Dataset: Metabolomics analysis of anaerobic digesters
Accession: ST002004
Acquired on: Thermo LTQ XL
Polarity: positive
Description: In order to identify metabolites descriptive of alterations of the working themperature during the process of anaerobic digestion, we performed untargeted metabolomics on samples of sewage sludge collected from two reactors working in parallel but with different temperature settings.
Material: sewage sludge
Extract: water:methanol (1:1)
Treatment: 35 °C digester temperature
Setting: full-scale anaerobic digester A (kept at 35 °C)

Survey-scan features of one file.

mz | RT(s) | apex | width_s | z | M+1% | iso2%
358.367 | 1033 | 8.1e3 | 4 | - | - | -
164.114 | 1034 | 4.4e4 | 4 | 1 | 20 | -
112.895 | 1034 | 2.5e4 | 62 | - | - | -
81.987 | 1035 | 4.7e4 | 46 | - | - | -
104.107 | 1035 | 1.5e4 | 19 | - | - | -
158.985 | 1035 | 1.4e4 | 15 | - | - | -
155.154 | 1035 | 1.0e4 | 29 | - | - | -
286.120 | 1036 | 1.9e4 | 11 | - | - | -
204.141 | 1036 | 1.3e4 | 37 | - | - | -
287.116 | 1037 | 8.2e4 | 7 | - | - | -
384.083 | 1037 | 1.6e4 | 9 | - | - | -
286.106 | 1037 | 1.3e4 | 10 | - | - | -
191.022 | 1037 | 1.2e4 | 13 | - | - | -
199.180 | 1038 | 1.1e4 | 13 | - | - | -
166.113 | 1038 | 9.5e3 | 12 | - | - | -
146.093 | 1038 | 2.2e4 | 18 | - | - | -
325.073 | 1038 | 1.3e4 | 13 | - | - | -
82.970 | 1038 | 1.0e4 | 71 | - | - | -
193.143 | 1038 | 9.9e3 | 13 | - | - | -
158.001 | 1038 | 9.2e3 | 14 | - | - | -
194.624 | 1038 | 8.7e3 | 31 | - | - | -
241.528 | 1039 | 1.1e4 | 23 | - | - | -
168.122 | 1039 | 9.3e3 | 21 | - | - | -
158.154 | 1039 | 8.1e3 | 5 | - | - | -
117.113 | 1040 | 1.1e4 | 14 | - | - | -
165.109 | 1041 | 1.4e5 | 4 | - | - | -
480.280 | 1041 | 1.2e4 | 34 | - | - | -
199.001 | 1041 | 1.1e4 | 30 | - | - | -
96.921 | 1041 | 1.1e4 | 11 | - | - | -
673.625 | 1042 | 1.5e4 | 11 | - | - | -
181.979 | 1042 | 1.0e4 | 22 | - | - | -
364.091 | 1043 | 2.6e4 | 4 | - | - | -
414.321 | 1043 | 2.0e4 | 52 | - | - | -
202.019 | 1043 | 1.5e4 | 8 | - | - | -
326.066 | 1043 | 1.4e4 | 26 | - | - | -
268.103 | 1043 | 1.3e4 | 10 | - | - | -
306.263 | 1043 | 1.1e4 | 34 | - | - | -
183.061 | 1043 | 1.1e4 | 20 | - | - | -
98.000 | 1043 | 8.3e3 | 7 | - | - | -
223.005 | 1044 | 1.2e4 | 43 | - | - | -
165.109 | 1045 | 1.8e5 | 14 | 1 | 8 | -
130.158 | 1045 | 1.0e5 | 152 | - | - | -
164.120 | 1045 | 1.2e4 | 8 | - | - | -
164.118 | 1046 | 1.4e4 | 13 | - | - | -
197.955 | 1046 | 9.6e3 | 9 | - | - | -
317.989 | 1046 | 9.2e3 | 19 | - | - | -
139.991 | 1048 | 1.0e4 | 7 | - | - | -
225.002 | 1048 | 8.9e3 | 5 | - | - | -
256.946 | 1048 | 8.4e3 | 12 | - | - | -
101.071 | 1049 | 5.7e4 | 44 | - | - | -
83.060 | 1049 | 1.2e4 | 18 | - | - | -
166.116 | 1049 | 9.1e3 | 6 | - | - | -
217.105 | 1049 | 8.4e3 | 15 | - | - | -
59.059 | 1050 | 2.6e4 | 4 | - | - | -
268.097 | 1050 | 2.1e4 | 18 | - | - | -
682.228 | 1050 | 1.2e4 | 12 | - | - | -
242.087 | 1050 | 1.2e4 | 29 | - | - | -
114.892 | 1050 | 1.1e4 | 73 | - | - | -
183.047 | 1051 | 1.1e4 | 17 | - | - | -
168.122 | 1051 | 1.1e4 | 12 | - | - | -
104.992 | 1052 | 2.6e4 | 12 | - | - | -
325.072 | 1052 | 1.4e4 | 8 | - | - | -
330.337 | 1052 | 1.0e4 | 13 | - | - | -
196.952 | 1053 | 2.1e5 | 96 | - | - | -
98.975 | 1053 | 2.4e4 | 10 | - | - | -
105.042 | 1053 | 1.9e4 | 17 | - | - | -
682.430 | 1053 | 1.3e4 | 5 | - | - | -
288.117 | 1054 | 1.2e4 | 24 | - | - | -
480.279 | 1054 | 8.6e3 | 12 | - | - | -
256.951 | 1054 | 8.9e3 | 17 | - | - | -
267.172 | 1055 | 8.1e3 | 11 | - | - | -
114.091 | 1056 | 1.3e4 | 15 | - | - | -
105.042 | 1057 | 1.6e4 | 46 | - | - | -
219.036 | 1057 | 1.4e4 | 12 | - | - | -
611.355 | 1057 | 9.4e3 | 7 | - | - | -
321.130 | 1057 | 9.1e3 | 8 | - | - | -
123.093 | 1057 | 8.5e3 | 6 | - | - | -
181.979 | 1057 | 8.3e3 | 9 | - | - | -
358.012 | 1058 | 1.0e4 | 39 | - | - | -
207.159 | 1058 | 8.4e3 | 19 | - | - | -
200.026 | 1060 | 3.2e4 | 10 | - | - | -
79.990 | 1060 | 2.0e4 | 5 | - | - | -
64.016 | 1060 | 1.3e4 | 4 | - | - | -
165.115 | 1060 | 1.1e4 | 16 | - | - | -
325.072 | 1061 | 1.5e4 | 17 | - | - | -
199.179 | 1061 | 1.0e4 | 5 | - | - | -
165.050 | 1061 | 8.6e3 | 11 | - | - | -
268.102 | 1063 | 1.2e4 | 21 | - | - | -
241.528 | 1063 | 8.2e3 | 8 | - | - | -
74.096 | 1065 | 1.4e5 | 99 | - | - | -
166.106 | 1065 | 1.2e5 | 101 | 1 | 7 | -
286.118 | 1065 | 2.6e4 | 12 | - | - | -
200.027 | 1065 | 2.3e4 | 12 | - | - | -
384.082 | 1065 | 2.0e4 | 21 | - | - | -
256.939 | 1065 | 1.3e4 | 47 | - | - | -
158.987 | 1065 | 1.1e4 | 22 | - | - | -
146.099 | 1065 | 8.6e3 | 26 | - | - | -
69.044 | 1065 | 8.4e3 | 19 | - | - | -
177.007 | 1065 | 8.0e3 | 8 | - | - | -
695.421 | 1066 | 1.1e4 | 7 | - | - | -
262.981 | 1066 | 1.0e4 | 34 | - | - | -
104.992 | 1067 | 1.6e4 | 27 | - | - | -
256.947 | 1067 | 8.6e3 | 24 | - | - | -
181.028 | 1068 | 3.8e5 | 8 | - | - | -
164.140 | 1068 | 1.4e4 | 30 | - | - | -
673.824 | 1068 | 9.5e3 | 6 | - | - | -
166.115 | 1068 | 9.5e3 | 18 | - | - | -
302.305 | 1068 | 8.7e3 | 7 | - | - | -
268.102 | 1069 | 1.1e4 | 11 | - | - | -
242.087 | 1069 | 1.1e4 | 26 | - | - | -
204.141 | 1069 | 9.8e3 | 9 | - | - | -
194.626 | 1069 | 8.0e3 | 29 | - | - | -
164.113 | 1070 | 3.2e4 | 4 | - | - | -
164.079 | 1070 | 1.4e4 | 38 | - | - | -
267.172 | 1070 | 9.9e3 | 22 | - | - | -
81.987 | 1071 | 3.8e4 | 12 | - | - | -
325.072 | 1071 | 1.4e4 | 28 | - | - | -
87.091 | 1071 | 1.4e4 | 15 | - | - | -
104.106 | 1071 | 1.3e4 | 17 | - | - | -
193.143 | 1071 | 1.1e4 | 35 | - | - | -
398.002 | 1071 | 8.9e3 | 9 | - | - | -
158.996 | 1071 | 1.6e5 | 5 | - | - | -
98.975 | 1071 | 2.2e4 | 10 | - | - | -
112.895 | 1071 | 2.2e4 | 48 | - | - | -
255.989 | 1071 | 1.0e4 | 16 | - | - | -
185.021 | 1071 | 8.5e3 | 8 | - | - | -
200.014 | 1072 | 9.0e3 | 6 | - | - | -
164.098 | 1073 | 9.3e3 | 16 | - | - | -
65.019 | 1073 | 8.6e3 | 19 | - | - | -
181.028 | 1074 | 3.7e5 | 7 | - | - | -
200.019 | 1074 | 2.6e4 | 6 | - | - | -
268.097 | 1074 | 2.4e4 | 4 | - | - | -
158.986 | 1074 | 1.8e4 | 21 | - | - | -
286.108 | 1074 | 1.8e4 | 21 | - | - | -
286.107 | 1074 | 1.6e4 | 37 | - | - | -
256.952 | 1074 | 1.1e4 | 15 | - | - | -
474.975 | 1074 | 8.8e3 | 22 | - | - | -
139.987 | 1074 | 8.4e3 | 21 | - | - | -
317.989 | 1074 | 8.2e3 | 8 | - | - | -
665.020 | 1074 | 8.1e3 | 8 | - | - | -
241.528 | 1075 | 9.3e3 | 12 | - | - | -
406.202 | 1075 | 8.1e3 | 7 | - | - | -
287.116 | 1076 | 8.9e4 | 42 | - | - | -
682.431 | 1076 | 9.4e3 | 15 | - | - | -
212.086 | 1076 | 8.0e3 | 7 | - | - | -
691.235 | 1077 | 1.2e4 | 9 | - | - | -
81.520 | 1077 | 1.1e4 | 5 | - | - | -
138.938 | 1078 | 1.2e4 | 23 | - | - | -
277.477 | 1078 | 1.1e4 | 5 | - | - | -
140.001 | 1079 | 3.7e5 | 9 | - | - | -
199.180 | 1079 | 9.1e3 | 27 | - | - | -
153.090 | 1079 | 8.2e3 | 22 | - | - | -
277.104 | 1079 | 8.0e3 | 8 | - | - | -
158.996 | 1080 | 1.4e5 | 4 | - | - | -
81.987 | 1080 | 3.2e4 | 9 | - | - | -
60.057 | 1080 | 1.2e4 | 38 | - | - | -
83.060 | 1080 | 1.1e4 | 11 | - | - | -
207.159 | 1080 | 1.1e4 | 26 | - | - | -
391.284 | 1080 | 9.8e3 | 9 | - | - | -
414.954 | 1081 | 1.2e4 | 7 | - | - | -
104.107 | 1081 | 1.1e4 | 37 | - | - | -
164.121 | 1081 | 9.1e3 | 9 | - | - | -
524.304 | 1081 | 8.8e3 | 9 | - | - | -
164.107 | 1083 | 7.5e4 | 13 | - | - | -
98.975 | 1083 | 1.5e4 | 30 | - | - | -
60.045 | 1083 | 9.6e3 | 16 | - | - | -
274.274 | 1083 | 8.9e3 | 23 | - | - | -
181.028 | 1084 | 3.6e5 | 13 | - | - | -
158.985 | 1086 | 9.9e3 | 11 | - | - | -
155.154 | 1087 | 1.1e4 | 38 | - | - | -
136.940 | 1088 | 1.1e5 | 105 | - | - | -
256.964 | 1088 | 4.8e4 | 8 | - | - | -
240.015 | 1088 | 8.0e3 | 12 | - | - | -
98.975 | 1088 | 1.9e4 | 5 | - | - | -
146.099 | 1088 | 9.0e3 | 23 | - | - | -
199.001 | 1088 | 8.3e3 | 28 | - | - | -
287.116 | 1089 | 9.4e4 | 13 | - | - | -
546.398 | 1089 | 1.7e4 | 17 | - | - | -
114.091 | 1089 | 1.7e4 | 30 | - | - | -
411.321 | 1089 | 8.7e3 | 13 | - | - | -
503.376 | 1089 | 8.1e3 | 14 | - | - | -
124.095 | 1090 | 1.1e4 | 5 | - | - | -
326.066 | 1090 | 1.1e4 | 9 | - | - | -
165.109 | 1091 | 2.0e5 | 36 | 1 | 7 | -
354.941 | 1091 | 2.6e4 | 52 | - | - | -
150.094 | 1091 | 1.8e4 | 3 | - | - | -
87.091 | 1091 | 1.3e4 | 35 | - | - | -
139.991 | 1091 | 9.6e3 | 28 | - | - | -
691.235 | 1091 | 8.1e3 | 10 | - | - | -
202.019 | 1093 | 8.6e3 | 29 | - | - | -
202.027 | 1094 | 9.0e3 | 22 | - | - | -
384.082 | 1095 | 1.4e4 | 8 | - | - | -
326.067 | 1097 | 1.6e4 | 16 | - | - | -
105.042 | 1097 | 1.4e4 | 21 | - | - | -
181.028 | 1098 | 3.6e5 | 14 | - | - | -
104.992 | 1098 | 1.4e4 | 4 | - | - | -
611.354 | 1098 | 9.0e3 | 12 | - | - | -
96.922 | 1098 | 8.9e3 | 7 | - | - | -
458.347 | 1099 | 2.8e4 | 188 | - | - | -
158.996 | 1100 | 1.2e5 | 4 | 1 | 7 | -
164.106 | 1101 | 6.6e4 | 10 | - | - | -
277.104 | 1101 | 8.2e3 | 17 | - | - | -
104.992 | 1102 | 1.7e4 | 21 | - | - | -
325.072 | 1102 | 1.4e4 | 14 | - | - | -
158.987 | 1102 | 9.8e3 | 10 | - | - | -
358.367 | 1102 | 9.3e3 | 11 | - | - | -
207.159 | 1102 | 8.3e3 | 8 | - | - | -
60.045 | 1103 | 8.6e3 | 6 | - | - | -
158.996 | 1104 | 1.4e5 | 20 | - | - | -
165.109 | 1105 | 1.8e5 | 13 | - | - | -
118.086 | 1105 | 1.9e4 | 4 | - | - | -
146.980 | 1105 | 1.8e4 | 51 | - | - | -
124.095 | 1105 | 1.5e4 | 7 | - | - | -
124.086 | 1105 | 9.3e3 | 49 | - | - | -
140.001 | 1105 | 3.5e5 | 20 | - | - | -
81.987 | 1105 | 4.5e4 | 30 | - | - | -
420.280 | 1105 | 8.6e3 | 13 | - | - | -
181.028 | 1106 | 3.1e5 | 4 | - | - | -
200.018 | 1106 | 1.8e4 | 45 | - | - | -
480.279 | 1106 | 1.3e4 | 47 | - | - | -
262.981 | 1106 | 8.2e3 | 9 | - | - | -
330.336 | 1107 | 8.2e3 | 14 | - | - | -
77.071 | 1108 | 1.9e4 | 64 | - | - | -
172.152 | 1108 | 8.2e3 | 7 | - | - | -
287.116 | 1110 | 9.6e4 | 57 | - | - | -
151.096 | 1110 | 1.2e4 | 79 | - | - | -
524.306 | 1110 | 9.8e3 | 12 | - | - | -
325.072 | 1111 | 1.8e4 | 13 | - | - | -
268.102 | 1111 | 1.3e4 | 15 | - | - | -
141.005 | 1111 | 1.1e4 | 32 | - | - | -
139.991 | 1111 | 9.9e3 | 21 | - | - | -
223.005 | 1111 | 9.6e3 | 8 | - | - | -
241.528 | 1111 | 8.7e3 | 21 | - | - | -
114.893 | 1112 | 1.3e4 | 9 | - | - | -
325.073 | 1113 | 2.1e4 | 13 | - | - | -
96.921 | 1113 | 1.5e4 | 21 | - | - | -
61.047 | 1113 | 1.2e4 | 41 | - | - | -
167.110 | 1113 | 9.4e3 | 7 | - | - | -
81.987 | 1113 | 3.4e4 | 19 | - | - | -
326.066 | 1113 | 1.3e4 | 21 | - | - | -
181.028 | 1115 | 3.4e5 | 17 | - | - | -
117.113 | 1115 | 1.7e4 | 20 | - | - | -
398.002 | 1115 | 9.3e3 | 10 | - | - | -
288.118 | 1115 | 8.5e3 | 7 | - | - | -
112.895 | 1116 | 2.6e4 | 120 | - | - | -
278.955 | 1116 | 2.0e4 | 27 | - | - | -
60.045 | 1116 | 1.3e4 | 16 | - | - | -
302.305 | 1116 | 9.8e3 | 9 | - | - | -
138.938 | 1117 | 1.6e4 | 10 | - | - | -
158.986 | 1117 | 1.5e4 | 29 | - | - | -
82.970 | 1117 | 1.2e4 | 90 | - | - | -
183.061 | 1117 | 9.2e3 | 9 | - | - | -
198.950 | 1117 | 9.1e3 | 10 | - | - | -
109.076 | 1117 | 8.7e3 | 20 | - | - | -
155.154 | 1119 | 1.4e4 | 15 | - | - | -
104.107 | 1120 | 1.4e4 | 13 | - | - | -
242.087 | 1120 | 1.3e4 | 22 | - | - | -
274.274 | 1120 | 9.2e3 | 13 | - | - | -
419.276 | 1121 | 2.4e4 | 101 | - | - | -
411.321 | 1121 | 8.1e3 | 19 | - | - | -
105.042 | 1122 | 1.5e4 | 22 | - | - | -
98.975 | 1122 | 1.4e4 | 14 | - | - | -
261.130 | 1122 | 9.5e3 | 21 | - | - | -
118.086 | 1123 | 2.8e4 | 13 | - | - | -
114.892 | 1123 | 1.1e4 | 43 | - | - | -
306.263 | 1123 | 9.6e3 | 8 | - | - | -
165.115 | 1123 | 9.5e3 | 30 | - | - | -
158.996 | 1125 | 1.4e5 | 26 | - | - | -
146.093 | 1125 | 2.5e4 | 21 | - | - | -
164.079 | 1125 | 1.3e4 | 25 | - | - | -
87.091 | 1125 | 1.2e4 | 36 | - | - | -
524.305 | 1125 | 1.0e4 | 28 | - | - | -
146.094 | 1126 | 1.5e4 | 6 | - | - | -
104.992 | 1126 | 1.3e4 | 7 | - | - | -
223.005 | 1126 | 8.6e3 | 11 | - | - | -
219.037 | 1126 | 8.3e3 | 16 | - | - | -
109.076 | 1128 | 8.7e3 | 26 | - | - | -
165.109 | 1129 | 2.1e5 | 39 | - | - | -
105.042 | 1129 | 1.2e4 | 13 | - | - | -
288.116 | 1129 | 1.2e4 | 21 | - | - | -
193.143 | 1129 | 8.9e3 | 13 | - | - | -
286.120 | 1130 | 2.3e4 | 19 | - | - | -
183.047 | 1130 | 1.8e4 | 21 | - | - | -
243.287 | 1130 | 1.0e4 | 21 | - | - | -
398.002 | 1130 | 8.2e3 | 7 | - | - | -
181.028 | 1131 | 3.2e5 | 65 | - | - | -
98.975 | 1131 | 1.3e4 | 20 | - | - | -
330.336 | 1131 | 8.8e3 | 20 | - | - | -
435.250 | 1132 | 1.9e4 | 22 | - | - | -
114.091 | 1133 | 1.7e4 | 14 | - | - | -
268.103 | 1134 | 1.4e4 | 14 | - | - | -
164.121 | 1137 | 1.1e4 | 6 | - | - | -
131.162 | 1138 | 9.1e3 | 38 | - | - | -
114.091 | 1139 | 1.6e4 | 25 | - | - | -
164.120 | 1139 | 1.3e4 | 16 | - | - | -
81.987 | 1139 | 3.5e4 | 21 | - | - | -
166.112 | 1139 | 9.8e3 | 37 | - | - | -
164.140 | 1139 | 9.2e3 | 6 | - | - | -
286.108 | 1140 | 1.5e4 | 13 | - | - | -
200.027 | 1140 | 1.2e4 | 6 | - | - | -
220.020 | 1140 | 8.0e3 | 13 | - | - | -
611.354 | 1142 | 7.9e3 | 11 | - | - | -
150.094 | 1143 | 1.3e4 | 99 | - | - | -
289.113 | 1143 | 1.0e4 | 15 | - | - | -
166.116 | 1143 | 9.3e3 | 17 | - | - | -
411.321 | 1143 | 9.0e3 | 24 | - | - | -
298.994 | 1143 | 8.0e3 | 5 | - | - | -
81.987 | 1144 | 4.4e4 | 4 | - | - | -
503.376 | 1144 | 8.8e3 | 18 | - | - | -
268.097 | 1145 | 2.5e4 | 26 | - | - | -
325.072 | 1145 | 1.4e4 | 18 | - | - | -
199.180 | 1145 | 1.2e4 | 47 | - | - | -
391.284 | 1145 | 1.1e4 | 18 | - | - | -
406.202 | 1145 | 8.9e3 | 16 | - | - | -
302.305 | 1146 | 8.4e3 | 11 | - | - | -
64.015 | 1148 | 3.8e5 | 3 | - | - | -
60.057 | 1148 | 1.1e4 | 52 | - | - | -
81.044 | 1148 | 9.4e3 | 33 | - | - | -
104.992 | 1148 | 1.4e4 | 7 | - | - | -
204.141 | 1148 | 1.1e4 | 52 | - | - | -
193.142 | 1148 | 1.0e4 | 18 | - | - | -
219.036 | 1148 | 8.3e3 | 11 | - | - | -
286.106 | 1149 | 1.6e4 | 20 | - | - | -
165.109 | 1150 | 2.1e5 | 6 | - | - | -
74.096 | 1150 | 1.1e5 | 12 | - | - | -
59.073 | 1150 | 8.4e3 | 49 | - | - | -
202.027 | 1150 | 8.2e3 | 14 | - | - | -
286.107 | 1151 | 1.5e4 | 9 | - | - | -
164.107 | 1152 | 7.2e4 | 9 | - | - | -
81.987 | 1153 | 3.8e4 | 22 | - | - | -
200.020 | 1154 | 1.5e4 | 16 | - | - | -
114.091 | 1154 | 1.1e4 | 4 | - | - | -
288.117 | 1156 | 1.2e4 | 23 | - | - | -
167.110 | 1156 | 1.1e4 | 12 | - | - | -
611.354 | 1156 | 9.6e3 | 8 | - | - | -
269.100 | 1156 | 8.9e3 | 11 | - | - | -
325.073 | 1156 | 2.2e4 | 29 | - | - | -
420.280 | 1156 | 1.2e4 | 6 | - | - | -
277.104 | 1156 | 8.3e3 | 21 | - | - | -
165.109 | 1157 | 2.5e5 | 11 | - | - | -
118.086 | 1157 | 1.6e4 | 5 | - | - | -
87.091 | 1157 | 8.1e3 | 25 | - | - | -
180.978 | 1158 | 4.5e4 | 33 | - | - | -
164.122 | 1158 | 1.1e4 | 18 | - | - | -
164.095 | 1158 | 9.5e3 | 8 | - | - | -
200.025 | 1159 | 1.8e4 | 7 | - | - | -
382.028 | 1160 | 8.2e3 | 6 | - | - | -
167.963 | 1161 | 1.2e4 | 13 | - | - | -
166.116 | 1161 | 9.3e3 | 7 | - | - | -
101.071 | 1162 | 6.2e4 | 106 | - | - | -
199.180 | 1162 | 9.3e3 | 20 | - | - | -
398.002 | 1162 | 8.1e3 | 29 | - | - | -
286.119 | 1163 | 2.2e4 | 10 | - | - | -
80.993 | 1163 | 1.3e4 | 77 | - | - | -
151.096 | 1163 | 1.2e4 | 16 | - | - | -
218.033 | 1164 | 8.7e4 | 48 | - | - | -
200.027 | 1164 | 1.3e4 | 11 | - | - | -
459.350 | 1164 | 1.2e4 | 9 | - | - | -
267.172 | 1164 | 1.0e4 | 40 | - | - | -
261.130 | 1164 | 8.0e3 | 14 | - | - | -
74.096 | 1165 | 1.2e5 | 11 | - | - | -
109.075 | 1165 | 9.3e3 | 9 | - | - | -
411.321 | 1166 | 9.2e3 | 19 | - | - | -
81.987 | 1167 | 3.3e4 | 17 | - | - | -
146.092 | 1167 | 1.6e4 | 8 | - | - | -
286.121 | 1167 | 1.3e4 | 12 | - | - | -
288.117 | 1167 | 1.2e4 | 17 | - | - | -
305.156 | 1167 | 8.5e3 | 7 | - | - | -
326.066 | 1168 | 1.7e4 | 14 | - | - | -
480.279 | 1168 | 1.0e4 | 72 | - | - | -
286.106 | 1169 | 1.5e4 | 37 | - | - | -
77.071 | 1171 | 1.4e4 | 22 | - | - | -
104.107 | 1171 | 1.1e4 | 40 | - | - | -
306.263 | 1171 | 9.9e3 | 29 | - | - | -
158.986 | 1172 | 9.9e3 | 24 | - | - | -
288.117 | 1173 | 1.3e4 | 30 | - | - | -
204.141 | 1173 | 1.0e4 | 16 | - | - | -
167.109 | 1173 | 8.4e3 | 4 | - | - | -
140.001 | 1175 | 2.5e5 | 17 | - | - | -
165.109 | 1175 | 2.2e5 | 17 | - | - | -
464.305 | 1175 | 9.1e3 | 9 | - | - | -
114.892 | 1175 | 8.4e3 | 19 | - | - | -
114.091 | 1176 | 1.6e4 | 6 | - | - | -
213.934 | 1176 | 1.0e4 | 9 | - | - | -
611.354 | 1176 | 8.6e3 | 11 | - | - | -
398.002 | 1176 | 8.5e3 | 6 | - | - | -
164.107 | 1177 | 6.9e4 | 12 | - | - | -
192.141 | 1177 | 5.0e4 | 82 | - | - | -
286.121 | 1177 | 2.0e4 | 5 | - | - | -
200.027 | 1177 | 1.2e4 | 5 | - | - | -
243.287 | 1177 | 1.1e4 | 32 | - | - | -
155.154 | 1177 | 9.4e3 | 22 | - | - | -
74.096 | 1178 | 1.2e5 | 180 | - | - | -
286.108 | 1178 | 2.2e4 | 6 | - | - | -
98.975 | 1178 | 1.8e4 | 4 | - | - | -
200.019 | 1178 | 1.4e4 | 9 | - | - | -
164.099 | 1178 | 9.7e3 | 16 | - | - | -
164.079 | 1179 | 1.5e4 | 30 | - | - | -
164.122 | 1180 | 1.2e4 | 23 | - | - | -
199.180 | 1180 | 1.2e4 | 39 | - | - | -
